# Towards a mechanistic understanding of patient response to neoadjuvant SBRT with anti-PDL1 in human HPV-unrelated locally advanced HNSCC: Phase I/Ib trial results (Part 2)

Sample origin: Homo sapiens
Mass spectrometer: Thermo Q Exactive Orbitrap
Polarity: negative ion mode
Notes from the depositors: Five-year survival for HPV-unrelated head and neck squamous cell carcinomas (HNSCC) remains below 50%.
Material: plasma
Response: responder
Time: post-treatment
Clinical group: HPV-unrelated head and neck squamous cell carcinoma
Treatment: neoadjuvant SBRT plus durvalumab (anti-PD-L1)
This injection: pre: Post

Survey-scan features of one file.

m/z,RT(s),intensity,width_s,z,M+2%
135.029,38,1.9e6,2,-,-
146.866,38,1.6e6,1,-,-
144.869,38,1.6e6,1,-,-
195.050,38,1.6e6,2,-,-
142.972,38,8.7e5,2,-,-
274.105,38,7.9e5,2,-,-
195.975,38,7.6e5,1,-,-
70.945,38,7.6e5,2,-,-
165.039,38,6.0e5,2,-,-
194.946,38,5.5e5,1,-,-
190.892,38,5.1e5,1,-,-
148.863,38,4.5e5,1,-,-
176.935,38,4.3e5,1,-,-
192.889,38,4.2e5,1,-,-
203.067,38,3.1e5,1,-,-
193.034,38,3.0e5,2,-,-
379.972,38,3.0e5,2,-,-
147.029,38,3.0e5,3,-,-
98.972,38,2.2e5,2,-,-
96.968,38,2.5e7,2,-,-
132.945,38,5.1e6,2,-,-
134.942,38,1.8e6,2,-,-
351.012,38,1.7e6,1,1,-
239.016,38,1.5e6,2,-,-
313.065,38,1.4e6,1,-,-
140.975,38,7.9e5,1,-,-
296.038,38,5.9e5,2,-,-
87.971,38,5.0e5,1,-,-
72.942,38,4.2e5,1,-,-
199.969,38,4.2e5,2,-,-
89.968,38,3.1e5,1,-,-
368.985,38,2.7e5,1,-,-
154.927,38,2.6e6,1,-,-
128.891,38,1.3e6,2,1,104
156.924,38,8.8e5,1,-,-
330.801,38,4.4e5,1,-,-
272.842,38,4.3e5,1,-,-
162.841,38,3.6e5,2,-,-
164.839,38,3.6e5,2,-,-
294.824,38,2.4e5,1,-,-
92.927,39,6.8e7,1,-,-
94.924,39,4.6e7,1,-,-
268.801,39,1.7e7,1,-,-
343.995,39,1.4e7,3,1,2
270.798,39,1.1e7,1,-,-
266.804,39,1.0e7,1,-,-
96.921,39,7.7e6,1,-,-
150.885,39,7.3e6,1,-,-
152.883,39,7.2e6,1,-,-
288.778,39,5.5e6,2,-,-
210.842,39,4.7e6,1,-,-
326.760,39,4.2e6,1,-,-
208.845,39,3.7e6,1,-,-
272.795,39,3.4e6,1,-,-
328.757,39,3.2e6,1,-,-
284.775,39,2.6e6,1,-,-
154.880,39,2.5e6,1,-,-
212.839,39,2.4e6,1,-,-
384.718,39,2.1e6,1,-,-
444.674,39,2.1e6,1,-,-
324.762,39,2.1e6,1,-,-
386.715,39,2.0e6,1,-,-
442.677,39,1.9e6,1,-,-
502.632,39,1.9e6,1,-,-
290.775,39,1.8e6,2,-,-
286.772,39,1.8e6,1,-,-
330.754,39,1.5e6,1,-,-
560.591,39,1.5e6,1,-,-
282.778,39,1.5e6,1,-,-
500.636,39,1.4e6,1,-,-
504.630,39,1.4e6,1,-,-
562.588,39,1.3e6,1,-,-
446.671,39,1.2e6,1,-,-
576.565,39,1.1e6,1,-,-
388.712,39,1.0e6,1,-,-
558.594,39,1.0e6,1,-,-
342.733,39,9.9e5,1,-,-
382.721,39,8.4e5,1,-,-
341.999,39,8.3e5,4,-,-
440.680,39,7.1e5,1,-,-
506.626,39,7.1e5,1,-,-
274.792,39,5.3e5,1,-,-
226.816,39,4.0e5,1,-,-
234.868,39,3.8e5,2,-,-
168.857,39,3.2e5,1,-,-
401.953,39,3.1e5,1,-,-
236.865,39,2.6e5,1,-,-
292.827,39,2.1e5,1,-,-
108.901,39,1.9e6,2,-,-
278.830,39,1.8e6,1,-,-
276.833,39,1.5e6,1,-,-
110.898,39,1.1e6,2,-,-
218.874,39,8.9e5,1,-,-
280.827,39,8.4e5,1,-,-
292.845,39,7.8e5,1,-,-
220.871,39,7.5e5,1,-,-
78.917,39,6.2e5,2,-,-
290.848,39,5.7e5,1,-,-
294.842,39,3.8e5,1,-,-
131.045,39,2.3e5,2,-,-
89.023,39,7.8e7,2,1,1
146.982,39,1.3e7,1,-,-
102.955,39,1.1e7,2,-,-
116.971,39,9.4e6,2,1,35
201.037,39,7.2e6,1,-,-
157.011,39,5.6e6,2,1,-
148.979,39,4.0e6,1,-,-
104.952,39,3.7e6,2,-,-
128.034,39,1.6e6,2,1,-
203.020,39,1.3e6,1,-,-
300.877,39,8.8e5,1,-,-
302.874,39,8.2e5,1,-,-
242.918,39,7.3e5,1,-,-
324.922,39,7.2e5,1,-,-
286.861,39,7.2e5,1,-,-
80.915,39,6.5e5,2,-,-
160.914,39,6.0e5,2,-,-
104.034,39,5.8e5,2,-,-
310.906,39,5.7e5,1,-,-
228.902,39,5.6e5,1,-,-
230.900,39,4.3e5,1,-,-
256.934,39,4.2e5,1,-,-
314.893,39,4.2e5,1,-,-
244.915,39,4.1e5,1,-,-
312.903,39,4.0e5,1,-,-
161.993,39,4.0e5,1,-,-
162.911,39,3.9e5,2,-,-
257.075,39,3.6e5,1,-,-
205.017,39,3.5e5,1,-,-
174.930,39,3.2e5,1,-,-
131.982,39,2.7e5,1,-,-
296.890,39,2.6e5,1,-,-
215.032,40,2.0e7,2,1,34
87.007,40,1.0e7,2,1,-
145.061,40,7.0e6,2,1,-
269.088,40,4.6e6,1,-,-
171.027,40,4.3e6,1,1,-
124.006,40,2.0e6,2,-,-
348.966,40,9.1e5,1,-,-
280.979,40,8.2e5,2,-,-
334.951,40,8.1e5,1,-,-
252.947,40,7.9e5,2,-,-
184.959,40,6.9e5,2,-,-
213.017,40,6.4e5,2,-,-
198.975,40,6.2e5,2,-,-
362.982,40,5.9e5,1,-,-
154.995,40,5.8e5,1,-,-
169.011,40,5.6e5,1,-,-
200.053,40,5.0e5,1,-,-
176.009,40,4.5e5,1,-,-
160.998,40,4.3e5,1,-,-
145.998,40,4.2e5,1,-,-
430.969,40,4.2e5,1,-,-
338.937,40,4.1e5,1,-,-
320.935,40,4.1e5,2,-,-
416.954,40,4.0e5,1,-,-
253.030,40,4.0e5,1,-,-
238.931,40,3.7e5,2,-,-
321.018,40,3.6e5,1,-,-
350.963,40,3.2e5,1,-,-
282.958,40,2.7e5,1,-,-
403.021,40,2.7e5,1,-,-
254.944,40,2.6e5,1,-,-
335.034,40,2.5e5,3,-,-
336.947,40,2.5e5,1,-,-
282.976,40,2.5e5,1,-,-
444.985,40,2.1e5,1,-,-
307.002,40,2.1e5,1,-,-
350.924,40,2.1e5,2,-,-
364.978,40,2.1e5,1,-,-
186.956,40,1.9e5,2,-,-
167.020,40,1.9e7,1,1,-
179.055,40,1.4e7,2,1,1
119.034,40,2.5e6,2,1,-
88.039,40,2.0e6,2,-,-
118.050,40,1.4e6,2,-,-
74.023,40,8.9e5,2,-,-
156.027,40,7.4e5,2,-,-
185.042,40,6.7e5,1,-,-
213.049,40,6.7e5,2,-,-
170.042,40,5.8e5,2,-,-
186.038,40,5.8e5,2,-,-
177.040,40,5.6e5,1,-,-
283.103,40,4.9e5,1,-,-
131.081,40,4.5e5,2,-,-
98.023,40,3.6e5,2,-,-
174.087,40,3.2e5,2,-,-
164.956,40,3.0e5,2,-,-
235.008,40,2.7e5,1,-,-
168.017,40,2.7e5,1,-,-
85.028,40,2.5e5,2,-,-
364.940,40,2.4e5,2,-,-
142.011,40,2.4e5,2,-,-
402.938,40,2.4e5,2,-,-
159.029,40,2.3e5,1,-,-
249.024,40,2.2e5,1,-,-
298.114,40,2.1e5,1,-,-
141.016,40,2.6e7,5,1,1
127.000,40,2.3e7,6,1,1
103.039,40,8.1e6,2,1,-
225.061,40,4.6e6,2,1,12
101.023,40,3.3e6,2,1,-
291.007,40,2.9e6,6,1,-
113.023,40,2.6e6,2,1,-
161.044,40,2.6e6,2,1,-
209.004,40,2.5e6,6,1,-
71.012,40,2.4e6,2,-,-
223.020,40,2.2e6,4,1,-
305.023,40,2.0e6,4,1,-
143.034,40,1.9e6,2,1,4
373.010,40,1.8e6,5,1,-
358.995,40,1.7e6,6,-,-
194.988,40,1.5e6,7,1,-
154.061,40,1.4e6,2,1,-
239.077,40,1.4e6,2,1,-
387.026,40,9.9e5,3,1,-
312.823,40,7.5e5,5,-,-
455.014,40,7.3e5,4,1,-
440.998,40,7.1e5,6,1,-
131.034,40,7.0e5,2,-,-
359.120,40,6.4e5,1,-,-
523.001,40,4.5e5,5,-,-
307.065,40,3.9e5,2,-,-
469.029,40,3.5e5,3,-,-
115.050,40,3.4e5,3,-,-
321.080,40,3.4e5,1,-,-
537.017,40,3.1e5,4,1,-
102.055,40,3.1e5,1,-,-
320.997,40,3.0e5,5,-,-
403.000,40,2.8e5,4,-,-
212.065,40,2.0e5,1,-,-
91.029,40,1.9e5,10,-,-
120.011,40,1.9e5,2,-,-
196.058,41,7.7e5,1,-,-
114.055,41,3.7e6,1,1,-
209.066,41,1.4e6,1,1,-
223.082,41,1.3e6,1,1,-
197.031,41,1.2e6,1,-,-
182.043,41,9.7e5,1,-,-
163.060,41,4.0e5,1,-,-
199.037,41,3.2e5,1,-,-
296.135,41,2.1e5,1,-,-
116.070,41,6.6e6,1,1,-
130.086,41,6.6e6,1,-,-
129.054,41,3.6e6,1,-,-
180.066,41,3.3e6,1,1,-
198.074,41,2.6e6,1,1,-
115.039,41,2.3e6,1,-,-
117.054,41,1.9e6,1,-,-
184.058,41,1.6e6,1,-,-
172.990,41,1.3e6,1,-,-
112.050,41,1.2e6,1,-,-
224.061,41,1.1e6,1,-,-
212.090,41,7.6e5,1,-,-
243.062,41,5.8e5,1,-,-
135.030,41,4.8e5,1,-,-
121.028,41,4.3e5,2,-,-
259.010,41,4.2e5,1,-,-
148.043,41,4.1e5,1,-,-
248.054,41,3.3e5,1,-,-
266.062,41,3.2e5,1,-,-
307.048,41,3.1e5,1,-,-
246.075,41,3.0e5,1,-,-
280.078,41,2.8e5,1,-,-
334.050,41,2.5e5,2,-,-
348.065,41,2.4e5,1,-,-
174.029,41,2.3e5,1,-,-
362.081,41,2.3e5,1,-,-
164.071,42,1.4e6,2,-,-
232.059,42,2.6e5,2,-,-
276.992,42,2.3e6,6,-,-
156.990,42,7.8e5,6,1,8
142.974,42,6.5e5,6,-,-
374.969,42,5.2e5,6,1,-
388.985,42,4.6e5,6,-,-
203.082,42,4.1e5,4,-,-
306.981,42,3.9e5,6,-,-
508.985,42,3.6e5,6,1,-
456.972,42,3.4e5,6,-,-
470.987,42,2.8e5,5,1,-
538.975,42,2.3e5,6,-,-
606.963,42,2.0e5,5,-,-
112.984,44,1.2e7,8,1,-
344.979,44,1.4e6,6,1,-
180.972,44,1.1e6,6,1,-
426.982,44,5.8e5,6,-,-
412.967,44,5.4e5,4,1,-
360.953,44,4.6e5,6,1,7
292.966,44,3.8e5,6,1,7
494.970,44,3.5e5,6,1,-
442.956,44,3.2e5,6,-,-
278.950,44,3.0e5,5,-,-
524.959,44,2.9e5,5,1,-
510.944,44,2.6e5,4,1,7
145.097,44,2.6e5,10,-,-
262.976,44,1.9e6,6,1,1
248.960,44,1.4e6,5,1,-
330.964,44,1.1e6,4,1,2
316.948,44,6.2e5,4,1,-
398.951,44,3.7e5,4,1,-
346.937,44,3.3e5,4,1,-
480.954,44,2.8e5,4,1,-
428.940,44,2.7e5,5,1,8
496.928,44,2.1e5,4,-,-
414.925,44,1.9e5,4,-,-
264.934,45,2.1e5,5,-,-
332.922,45,2.1e5,3,-,-
128.958,47,4.3e5,9,-,-
220.965,47,3.1e5,3,-,-
288.953,47,2.7e5,3,-,-
302.969,47,2.2e5,3,-,-
166.993,47,2.1e5,5,-,-
354.925,47,1.9e5,3,-,-
99.005,47,5.8e5,5,-,-
152.977,47,4.6e5,4,-,-
286.937,47,3.4e5,3,-,-
218.949,48,7.5e5,3,1,-
234.924,48,3.4e5,3,-,-
258.942,48,2.7e5,3,-,-
232.965,48,1.9e5,4,-,-
84.989,48,8.3e5,8,-,-
190.954,48,5.1e5,4,1,4
206.928,49,2.0e5,5,-,-
162.959,50,3.5e5,6,-,-
100.998,52,3.0e5,12,-,-
180.066,53,7.4e5,2,1,-
130.086,53,3.0e6,2,1,-
134.893,53,8.7e5,24,-,-
136.890,53,2.7e5,24,-,-
198.074,53,1.9e5,2,1,-
94.979,65,2.3e5,52,-,-
91.029,65,1.9e5,12,-,-
129.054,76,3.7e5,18,1,-
164.071,81,9.2e5,15,1,-
115.050,98,3.7e5,42,1,-
98.023,98,3.5e5,46,1,-
113.034,98,3.2e5,44,-,-
380.714,98,3.0e5,41,-,-
85.003,98,2.3e5,46,-,-
75.007,98,2.2e5,55,-,-
126.904,103,5.3e6,57,-,-
263.104,103,5.2e5,2,-,-
92.024,103,2.8e5,48,-,-
95.024,103,2.0e5,44,-,-
203.082,104,1.4e7,2,1,-
172.990,104,3.4e6,1,1,-
83.024,104,2.5e6,22,1,-
116.927,104,1.5e6,43,-,-
103.013,104,1.4e6,32,1,-
271.070,104,7.6e5,2,-,-
312.823,104,7.2e5,55,1,-
109.039,104,5.7e5,4,1,-
99.019,104,4.6e5,48,-,-
259.010,104,4.5e5,1,-,-
91.029,104,3.5e5,3,1,-
82.028,104,3.4e5,21,1,24
86.023,104,3.0e5,45,1,-
124.050,104,2.6e5,9,1,5
97.039,104,2.5e5,14,-,-
246.075,104,2.5e5,1,-,-
206.942,104,2.4e5,25,-,-
137.023,104,2.2e5,2,-,-
298.807,104,1.9e5,54,-,-
224.061,104,2.1e6,1,2,-
212.002,104,1.7e6,2,-,-
238.077,104,7.1e5,1,2,-
204.066,104,2.3e5,2,1,-
153.018,105,5.8e5,2,1,-
142.065,105,5.4e5,2,1,-
186.055,105,4.1e5,2,-,-
188.951,105,2.4e5,2,-,-
262.620,105,1.9e5,2,2,-
311.666,105,7.3e5,2,2,-
263.628,105,5.6e5,2,2,-
230.996,105,2.8e5,2,-,-
315.127,105,2.2e5,2,-,-
256.155,105,2.2e5,2,1,-
178.066,105,2.1e5,2,-,-
187.006,105,3.3e7,2,1,4
254.623,105,1.2e6,2,2,-
121.028,105,8.8e5,8,1,-
168.988,105,6.0e5,2,-,-
107.048,105,3.0e5,2,-,-
212.979,105,2.5e5,2,-,-
270.171,105,1.9e5,2,-,-
174.955,106,1.3e6,6,1,2
157.086,106,6.7e5,2,1,-
188.971,106,6.1e5,6,1,-
199.006,106,3.5e5,2,-,-
202.987,106,2.8e5,3,-,-
383.153,106,2.7e5,2,-,-
158.977,106,2.3e5,12,1,29
280.622,106,2.1e5,2,2,-
255.631,106,1.8e6,2,2,-
245.049,106,6.5e5,2,1,4
221.082,107,3.7e5,2,-,-
213.022,107,2.3e5,1,-,-
159.102,108,2.7e5,3,1,-
229.054,108,1.0e6,1,-,-
214.144,108,4.1e5,2,1,-
